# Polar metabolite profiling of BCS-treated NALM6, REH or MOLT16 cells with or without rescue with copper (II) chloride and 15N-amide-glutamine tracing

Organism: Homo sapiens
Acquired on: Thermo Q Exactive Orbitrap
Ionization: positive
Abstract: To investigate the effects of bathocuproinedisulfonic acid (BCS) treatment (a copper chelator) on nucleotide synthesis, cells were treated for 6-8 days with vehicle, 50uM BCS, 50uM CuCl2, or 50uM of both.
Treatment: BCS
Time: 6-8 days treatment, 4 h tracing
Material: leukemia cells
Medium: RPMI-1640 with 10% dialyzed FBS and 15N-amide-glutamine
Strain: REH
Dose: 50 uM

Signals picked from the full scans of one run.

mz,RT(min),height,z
472.074,11.47,3.4e6,1
305.097,11.49,3.0e6,1
327.079,11.49,1.9e6,1
230.027,11.64,1.3e6,1
236.124,11.72,1.3e6,1
377.081,11.74,1.9e6,1
364.097,11.79,1.0e7,1
344.107,11.79,1.0e6,1
225.072,11.82,3.7e6,1
347.071,11.82,2.8e6,1
253.103,11.82,1.6e6,1
190.035,11.84,3.9e6,1
247.055,11.84,2.8e6,1
208.045,11.84,2.3e6,1
307.076,11.87,3.1e6,1
366.065,11.92,4.5e6,1
195.025,11.92,1.1e6,-
123.041,11.94,1.2e6,1
322.075,11.99,3.3e6,1
162.076,12.01,7.0e6,1
180.087,12.04,9.2e6,1
503.000,12.19,1.4e6,1
364.097,12.22,2.7e6,1
485.972,12.22,1.9e6,1
322.991,12.34,5.3e6,1
341.002,12.34,2.6e6,1
363.066,12.39,2.4e6,1
133.097,12.92,1.8e6,1
408.112,13.20,2.0e6,1
363.055,13.22,2.6e6,1
385.036,13.22,1.9e6,1
380.081,13.22,1.0e6,1
322.075,13.96,9.4e6,1
344.057,13.96,9.2e6,1
367.133,13.96,1.7e6,1
360.031,13.96,1.3e6,1
665.127,13.96,1.3e6,1
155.127,13.98,4.2e6,-
147.113,13.98,1.8e6,1
130.086,14.06,2.2e6,1
155.127,14.09,5.1e6,-
137.104,14.09,2.6e6,-
175.119,14.62,8.1e7,1
176.117,14.67,1.2e6,-
197.101,14.67,1.0e6,1
185.127,14.69,2.2e7,-
101.071,14.90,1.1e6,-
128.954,15.46,1.1e6,-
74.097,16.92,1.4e6,-
176.103,17.15,7.1e6,1
226.180,17.18,1.1e6,-
163.072,17.36,1.8e6,-
128.954,17.36,1.6e6,-
146.165,17.36,1.4e6,-
128.954,17.67,1.3e6,-
128.954,17.85,1.5e6,-
165.087,17.98,1.2e7,1
128.954,18.26,2.3e6,-
128.954,18.52,3.3e6,-
146.165,18.80,2.3e6,-
128.946,18.90,1.1e6,-
128.948,18.92,2.8e6,-
158.165,18.95,1.5e6,-
274.935,18.97,1.6e6,-
665.819,18.99,1.7e6,-
128.991,18.99,1.4e6,-
895.781,18.99,1.3e6,-
234.908,18.99,1.1e6,-
552.812,19.02,1.5e7,1
636.790,19.02,6.1e6,-
128.959,19.02,4.1e6,-
720.771,19.02,3.3e6,1
420.866,19.02,2.7e6,-
804.754,19.02,2.5e6,1
742.754,19.02,1.6e6,-
844.768,19.02,1.5e6,-
842.796,19.02,1.1e6,-
274.925,19.02,1.0e6,-
340.880,19.04,8.0e7,1
380.873,19.04,5.1e7,1
446.845,19.04,3.7e7,1
486.838,19.04,1.8e7,1
676.805,19.04,7.3e6,1
530.829,19.04,7.1e6,1
614.807,19.04,6.1e6,1
592.802,19.04,5.8e6,1
698.788,19.04,5.3e6,1
314.902,19.04,4.9e6,-
128.949,19.04,3.6e6,-
906.773,19.04,3.6e6,1
760.787,19.04,2.8e6,-
358.891,19.04,2.5e6,-
727.817,19.04,2.0e6,1
826.736,19.04,1.5e6,1
128.916,19.04,1.4e6,-
274.909,19.07,1.4e8,1
318.899,19.07,2.2e7,1
424.863,19.07,1.6e7,1
632.844,19.07,7.8e6,1
548.867,19.07,6.9e6,-
526.884,19.07,6.5e6,1
738.809,19.07,5.0e6,1
800.807,19.07,5.0e6,-
252.928,19.07,5.0e6,-
822.791,19.07,3.9e6,1
212.936,19.07,3.3e6,1
968.771,19.07,3.1e6,1
685.824,19.07,2.0e6,1
758.814,19.07,1.9e6,-
778.824,19.07,1.9e6,1
769.805,19.07,1.8e6,-
864.779,19.07,1.5e6,-
466.840,19.07,1.4e6,-
499.827,19.07,1.4e6,-
128.954,19.09,4.8e8,1
234.917,19.09,1.5e8,1
168.946,19.09,5.6e7,-
402.881,19.09,1.7e7,1
296.917,19.09,1.2e7,1
570.845,19.09,9.6e6,1
486.864,19.09,9.5e6,1
508.846,19.09,9.0e6,1
654.827,19.09,8.8e6,1
464.882,19.09,8.6e6,1
592.828,19.09,7.7e6,-
716.826,19.09,6.9e6,1
380.898,19.09,6.0e6,1
658.772,19.09,5.9e6,-
884.789,19.09,4.3e6,1
694.843,19.09,3.4e6,-
643.836,19.09,2.2e6,-
581.837,19.09,2.0e6,-
764.732,19.09,2.0e6,1
674.833,19.09,2.0e6,-
698.761,19.09,1.8e6,-
780.797,19.09,1.7e6,-
811.799,19.09,1.7e6,-
707.807,19.09,1.5e6,-
612.834,19.09,1.5e6,-
601.847,19.09,1.4e6,-
853.787,19.09,1.4e6,-
791.789,19.09,1.1e6,-
634.817,19.09,1.0e6,-
208.939,19.11,8.6e6,-
782.770,19.11,2.8e6,-
928.756,19.11,2.1e6,1
990.755,19.11,2.1e6,1
354.894,19.11,1.7e6,-
541.821,19.11,1.1e6,-
550.839,19.11,1.0e6,-
610.861,19.14,2.6e6,-
696.816,19.14,1.8e6,-
623.825,19.14,1.6e6,-
749.795,19.14,1.3e6,-
833.783,19.14,1.1e6,-
234.930,19.14,1.1e6,-
603.820,19.14,1.0e6,-
128.957,19.16,6.5e6,-
128.960,19.16,3.5e6,-
128.961,19.16,1.6e6,-
358.917,19.16,1.4e6,-
539.848,19.16,1.1e6,-
74.096,19.21,1.0e6,-
128.915,19.38,1.1e6,-
160.902,19.60,1.0e6,-
250.891,19.65,2.9e6,1
290.883,19.65,2.1e6,1
184.920,19.65,1.6e6,-
356.855,19.65,1.1e6,1
144.928,19.70,1.6e7,1
306.857,19.73,1.3e6,1
266.865,19.75,2.2e6,1
78.956,19.80,2.2e6,-
200.894,19.80,1.3e6,-
322.831,19.80,1.1e6,-
282.839,19.85,2.1e6,1
160.902,19.88,1.9e7,1
298.812,19.91,1.8e6,1
118.086,19.91,1.1e6,-
216.868,19.91,1.1e6,-
176.876,19.93,1.3e7,1
